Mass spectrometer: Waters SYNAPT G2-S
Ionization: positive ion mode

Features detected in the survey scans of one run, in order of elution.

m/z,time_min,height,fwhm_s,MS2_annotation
128.107,0.91,2.3e3,17,
209.056,0.91,2.2e3,17,
346.122,0.91,1.9e3,12,
166.072,0.99,1.3e5,15,
453.753,0.99,1.8e4,20,
325.052,0.99,1.4e4,24,
149.046,0.99,7.3e3,24,
353.083,0.99,7.1e3,15,
314.084,0.99,5.3e3,20,
110.035,0.99,5.1e3,20,
201.956,0.99,4.9e3,25,
149.022,0.99,4.3e3,24,
153.040,0.99,4.2e3,15,
124.050,0.99,3.5e3,15,
137.060,0.99,2.5e3,20,
222.074,0.99,2.3e3,20,
248.149,0.99,2.2e3,20,
224.053,0.99,2.1e3,20,
202.118,1.05,6.7e4,17,
235.119,1.05,1.7e4,17,
136.076,1.05,1.3e4,17,
146.081,1.05,1.2e4,12,
262.128,1.05,1.2e4,17,
367.062,1.05,1.2e4,20,
182.081,1.05,9.5e3,20,
220.119,1.05,9.3e3,20,
165.055,1.05,8.0e3,17,
122.025,1.05,8.0e3,17,
195.110,1.05,7.8e3,20,
123.044,1.05,7.5e3,17,
119.049,1.05,6.5e3,20,
110.060,1.05,6.2e3,32,
215.139,1.05,5.9e3,20,
269.160,1.05,4.9e3,17,
147.044,1.05,4.6e3,12,
180.102,1.05,3.8e3,20,
383.094,1.05,3.3e3,17,
158.129,1.05,3.2e3,20,
140.034,1.05,2.8e3,20,
190.017,1.05,2.6e3,17,
263.111,1.05,2.5e3,25,
185.103,1.05,2.5e3,20,
114.091,1.05,2.4e3,25,
212.054,1.05,2.3e3,20,
344.058,1.11,1.7e4,15,
247.129,1.11,1.5e4,20,
182.129,1.11,1.4e4,15,
122.097,1.11,1.2e4,15,
204.134,1.11,9.6e3,15,
309.057,1.11,8.5e3,24,
118.086,1.11,8.0e3,20,
199.021,1.11,7.3e3,24,
300.107,1.11,6.5e3,15,
284.020,1.11,6.2e3,24,
262.037,1.11,5.4e3,24,
216.032,1.11,5.3e3,20,
116.107,1.11,5.0e3,12,
303.069,1.11,4.6e3,24,
230.102,1.11,3.9e3,20,
379.085,1.11,3.8e3,25,
306.001,1.11,3.7e3,15,
260.196,1.11,3.6e3,20,
357.103,1.11,3.3e3,20,
224.066,1.11,3.0e3,20,
204.063,1.11,2.9e3,24,
194.081,1.11,2.4e3,20,
184.097,1.11,2.1e3,20,
300.155,1.19,4.4e4,17,C13H22N3O5+
168.113,1.19,1.4e4,28,
231.084,1.19,1.2e4,17,
341.047,1.19,7.8e3,20,
384.113,1.19,7.2e3,58,C14H18N5O8+
199.107,1.19,6.5e3,24,
238.093,1.19,6.2e3,17,
268.970,1.19,5.4e3,17,
222.037,1.19,4.6e3,17,
143.034,1.19,4.6e3,17,
384.186,1.19,4.0e3,25,
228.084,1.19,3.0e3,17,
182.044,1.19,2.9e3,17,
198.074,1.19,2.1e3,17,
163.086,1.19,1.8e3,20,
159.149,1.24,4.4e4,17,
241.154,1.24,3.5e4,33,
170.092,1.24,2.2e4,21,
142.123,1.24,1.6e4,17,
129.055,1.24,1.2e4,13,
299.066,1.24,1.1e4,17,
125.023,1.24,1.0e4,17,
252.072,1.24,6.8e3,40,
253.116,1.24,2.9e3,21,
169.097,1.24,2.9e3,17,
267.077,1.24,2.8e3,25,
121.065,1.24,2.4e3,46,
149.071,1.24,1.9e3,20,
326.086,1.32,1.7e4,17,C14H16NO8+
144.065,1.32,8.1e3,13,
288.202,1.32,6.7e3,25,
348.068,1.32,5.7e3,17,
185.092,1.32,2.6e3,17,
156.138,1.32,1.9e3,21,
258.174,1.32,1.9e3,28,
172.038,1.32,1.8e3,24,
153.066,1.38,9.1e4,17,
343.063,1.38,5.5e4,12,
120.081,1.38,5.0e4,17,C8H10N+
151.061,1.38,3.7e4,17,
136.039,1.38,2.0e4,17,
256.118,1.38,9.4e3,17,
311.073,1.38,7.0e3,17,
365.044,1.38,6.4e3,12,
137.045,1.38,5.9e3,34,
167.031,1.38,5.6e3,17,
174.124,1.38,4.7e3,25,
108.044,1.38,2.7e3,17,
173.043,1.38,2.5e3,21,
199.057,1.38,2.1e3,29,
234.965,1.38,2.0e3,17,
229.154,1.46,3.0e5,24,
154.050,1.46,6.3e4,17,
114.066,1.46,4.6e4,15,
261.097,1.46,1.3e4,15,
276.143,1.46,1.2e4,20,
173.078,1.46,1.2e4,15,
338.539,1.46,6.8e3,20,
139.002,1.46,6.7e3,24,
254.408,1.46,3.8e3,17,
152.057,1.46,3.3e3,15,
145.050,1.46,3.2e3,20,
251.136,1.46,2.7e3,20,
283.078,1.46,2.2e3,15,
260.149,1.52,3.2e4,17,
203.081,1.52,2.9e4,17,C11H11N2O2+
182.067,1.52,2.8e4,12,
221.092,1.52,1.6e4,17,C11H13N2O3+
175.086,1.52,1.5e4,17,
218.138,1.52,1.3e4,12,
239.100,1.52,1.2e4,20,
166.050,1.52,1.1e4,17,
168.063,1.52,1.1e4,12,
407.114,1.52,9.6e3,12,
130.065,1.52,8.3e3,12,
184.059,1.52,7.0e3,12,
157.076,1.52,6.3e3,12,
158.060,1.52,6.0e3,12,
148.039,1.52,4.2e3,17,
244.061,1.52,1.9e3,24,
205.052,1.52,1.8e3,12,
136.062,1.58,4.1e4,21,
257.113,1.58,1.8e4,12,C11H17N2O5+
233.149,1.58,8.1e3,21,
279.094,1.58,2.8e3,40,
370.903,1.58,2.4e3,20,
140.070,1.58,2.3e3,29,
241.116,1.58,2.2e3,20,
262.164,1.66,3.3e4,17,
249.084,1.66,1.3e4,21,
227.102,1.66,1.1e4,34,
375.223,1.66,7.4e3,30,
341.205,1.66,6.8e3,17,
206.043,1.66,5.2e3,21,
290.159,1.72,9.8e4,30,
167.056,1.72,5.9e4,14,
130.050,1.72,2.2e4,26,
223.105,1.72,2.0e4,21,
275.109,1.72,8.2e3,26,
242.149,1.72,6.1e3,24,
120.081,1.81,1.8e5,18,
121.028,1.81,8.9e4,18,
218.042,1.81,2.1e4,22,
195.111,1.81,1.0e4,30,
417.244,1.81,9.2e3,26,
274.164,1.81,7.7e3,25,
192.101,1.81,5.8e3,26,
110.035,1.81,5.0e3,21,
171.064,1.81,4.8e3,18,
269.110,1.81,4.5e3,46,
160.076,1.81,4.5e3,34,
107.049,1.81,4.4e3,24,
201.123,1.87,3.7e4,18,
197.066,1.87,3.4e4,18,
182.079,1.87,2.6e4,25,
281.112,1.87,2.3e4,25,
279.133,1.87,1.9e4,25,
129.102,1.87,1.1e4,30,
196.060,1.87,9.0e3,26,
346.220,1.87,9.0e3,18,
229.118,1.87,8.5e3,21,
173.128,1.87,7.6e3,42,
381.078,1.87,7.3e3,30,
152.071,1.87,5.3e3,39,
236.091,1.87,4.2e3,34,
178.086,1.87,4.1e3,26,
151.075,1.87,3.9e3,34,
222.075,1.87,3.3e3,54,
468.248,1.87,3.1e3,25,
212.091,1.87,3.0e3,39,
181.072,1.95,4.3e5,13,
151.039,1.95,1.3e5,13,
146.060,1.95,1.3e5,21,
205.097,1.95,3.4e4,21,
185.128,1.95,3.0e4,25,
132.102,1.95,2.0e4,16,
110.071,1.95,1.3e4,30,
399.125,1.95,1.2e4,48,
215.139,1.95,1.1e4,30,
253.117,1.95,1.1e4,13,
150.055,1.95,9.4e3,30,
187.108,1.95,8.6e3,25,
187.144,1.95,7.9e3,25,
116.071,1.95,5.9e3,39,
211.107,1.95,5.3e3,39,
353.084,1.95,5.1e3,73,
206.081,1.95,2.8e3,55,
196.095,2.02,4.0e4,25,
166.086,2.02,2.7e4,26,
281.149,2.02,1.9e4,30,
385.145,2.02,1.4e4,25,
235.107,2.02,1.1e4,18,
213.123,2.02,1.1e4,18,
176.070,2.02,9.7e3,30,
194.081,2.02,9.4e3,30,
190.086,2.02,7.9e3,26,
430.263,2.02,7.4e3,30,
288.179,2.02,6.5e3,30,
118.086,2.02,6.1e3,30,
208.097,2.02,4.9e3,21,
252.086,2.02,4.3e3,25,
632.326,2.02,3.3e3,25,
153.055,2.08,3.8e4,16,
302.195,2.08,2.1e4,26,
195.064,2.08,9.1e3,21,
147.044,2.16,2.3e4,26,
197.128,2.16,1.1e4,48,
263.139,2.16,9.7e3,14,
393.078,2.16,7.4e3,30,
149.060,2.16,6.5e3,51,
395.093,2.23,7.5e4,26,
134.060,2.23,2.4e4,18,
137.060,2.23,1.6e4,21,
179.070,2.23,1.5e4,21,
263.102,2.23,1.3e4,26,
342.190,2.23,1.1e4,18,
331.135,2.23,9.9e3,21,
401.140,2.23,9.2e3,18,
320.116,2.23,7.9e3,23,
175.087,2.23,7.4e3,18,
207.064,2.23,5.3e3,26,
225.123,2.23,5.2e3,73,
379.099,2.23,4.0e3,34,
149.096,2.23,2.7e3,81,
119.086,2.23,2.3e3,77,
233.116,2.23,2.2e3,47,
130.050,2.31,2.0e6,14,
265.117,2.31,1.2e6,14,
136.076,2.31,2.9e5,18,
129.066,2.31,2.5e5,14,
247.107,2.31,2.0e5,23,
147.077,2.31,1.3e5,18,
118.065,2.31,9.3e4,14,
267.121,2.31,1.5e4,39,
245.185,2.31,1.2e4,21,
340.175,2.31,9.4e3,18,
243.134,2.37,1.5e4,26,
145.028,2.37,1.5e4,21,
446.258,2.37,1.2e4,30,
229.104,2.37,5.6e3,21,
183.101,2.37,4.4e3,42,
105.070,2.37,3.9e3,39,
117.034,2.37,3.9e3,21,
165.091,2.37,2.7e3,39,
130.066,2.46,5.3e4,25,
177.054,2.46,2.8e4,43,
283.115,2.46,2.7e4,30,
158.060,2.46,1.0e4,25,
316.211,2.46,1.0e4,35,
281.098,2.46,7.6e3,16,
838.926,2.46,1.9e3,18,
302.195,2.52,3.6e4,18,
391.098,2.52,2.3e4,26,
304.084,2.52,1.0e4,25,
728.359,2.52,9.4e3,18,
251.089,2.52,2.1e3,30,
453.170,2.52,1.9e3,59,
146.060,2.58,7.6e4,25,
239.088,2.58,5.5e4,16,
225.109,2.58,2.4e4,16,
328.211,2.58,1.2e4,34,
381.115,2.58,1.1e4,16,
369.150,2.58,9.2e3,16,
461.259,2.58,8.0e3,34,
269.136,2.58,6.8e3,21,
107.049,2.58,6.4e3,42,
205.085,2.58,6.3e3,16,
263.089,2.58,5.9e3,21,
309.130,2.58,4.5e3,35,
650.824,2.66,1.7e4,25,
279.169,2.66,1.6e4,42,
201.123,2.66,8.7e3,26,
525.283,2.66,8.0e3,51,
399.164,2.66,2.5e3,17,
374.083,2.73,2.7e5,14,
130.065,2.73,1.2e5,14,
199.021,2.73,4.4e4,22,
451.192,2.73,2.2e4,17,
383.130,2.73,1.4e4,38,
330.227,2.73,1.3e4,17,
237.073,2.73,1.2e4,17,
429.210,2.73,1.0e4,12,
585.297,2.73,7.1e3,33,
357.114,2.73,3.5e3,46,
346.130,2.73,2.4e3,25,
109.065,2.81,1.2e4,22,
193.085,2.81,4.2e3,55,
395.132,2.81,3.7e3,30,
344.206,2.87,5.5e4,14,
397.109,2.87,2.0e4,25,
163.075,2.87,6.0e3,17,
131.085,2.87,1.8e3,38,
689.306,2.95,3.4e5,12,
689.106,2.95,3.0e5,12,
689.507,2.95,2.7e5,12,
689.707,2.95,1.8e5,12,
688.906,2.95,1.6e5,12,
208.094,2.95,3.1e4,21,
399.124,2.95,2.2e4,21,
316.211,2.95,1.5e4,25,
221.078,2.95,1.2e4,16,
223.094,2.95,1.0e4,25,
227.125,2.95,4.9e3,38,
239.089,3.02,3.2e4,35,
506.130,3.02,1.3e4,17,
207.100,3.02,9.7e3,35,
346.094,3.02,8.4e3,17,
265.105,3.02,6.5e3,17,
451.191,3.02,5.4e3,21,
307.115,3.02,5.3e3,25,
463.120,3.02,2.2e3,25,
161.096,3.02,1.9e3,38,
209.079,3.08,1.0e4,26,
123.080,3.08,8.2e3,21,
323.156,3.08,7.3e3,21,
469.166,3.08,5.0e3,21,
230.078,3.08,3.6e3,35,
467.150,3.08,3.4e3,26,
453.207,3.08,3.1e3,33,
253.142,3.08,2.0e3,35,
843.623,3.16,1.3e6,14,
843.373,3.16,1.2e6,14,
675.099,3.16,8.1e5,14,
674.899,3.16,7.2e5,14,
675.300,3.16,6.3e5,14,
843.122,3.16,6.3e5,14,
675.499,3.16,4.1e5,14,
674.698,3.16,3.7e5,14,
191.070,3.16,5.2e4,21,C11H11O3+
330.227,3.22,3.5e4,14,
291.130,3.22,1.5e4,14,
120.081,3.22,1.4e4,33,
166.086,3.22,9.7e3,30,
311.146,3.22,7.8e3,33,
247.132,3.22,6.9e3,17,
269.149,3.22,6.3e3,14,
293.137,3.22,5.0e3,25,
219.137,3.22,2.2e3,75,
405.114,3.22,2.0e3,33,
247.094,3.22,1.9e3,50,
429.170,3.22,1.9e3,26,
698.104,3.30,2.7e5,17,
697.904,3.30,2.3e5,17,
698.304,3.30,2.2e5,17,
698.504,3.30,1.5e5,17,
697.703,3.30,1.2e5,17,
540.290,3.30,5.0e3,26,
287.146,3.30,4.8e3,29,
473.294,3.30,3.7e3,38,
385.146,3.36,3.2e4,17,
345.151,3.36,2.9e4,26,
696.097,3.36,1.3e4,12,
695.898,3.36,9.9e3,12,
473.197,3.36,8.3e3,29,
209.115,3.36,5.5e3,34,
423.161,3.36,1.9e3,47,
410.056,3.45,8.1e5,12,C17H17ClN3O5S+
330.099,3.45,2.1e5,12,C17H17ClN3O2+
696.299,3.45,1.5e4,16,
696.497,3.45,1.1e4,12,
462.231,3.45,7.3e3,26,
696.697,3.45,7.2e3,12,
396.167,3.45,3.6e3,54,
469.176,3.45,3.4e3,26,
161.059,3.45,2.2e3,59,
450.175,3.45,2.1e3,43,
221.078,3.51,2.9e4,21,
135.080,3.51,7.6e3,29,
349.088,3.57,9.1e4,16,
302.195,3.57,2.9e4,21,
199.021,3.57,1.6e4,16,
328.211,3.57,1.4e4,29,
151.075,3.57,1.1e4,16,
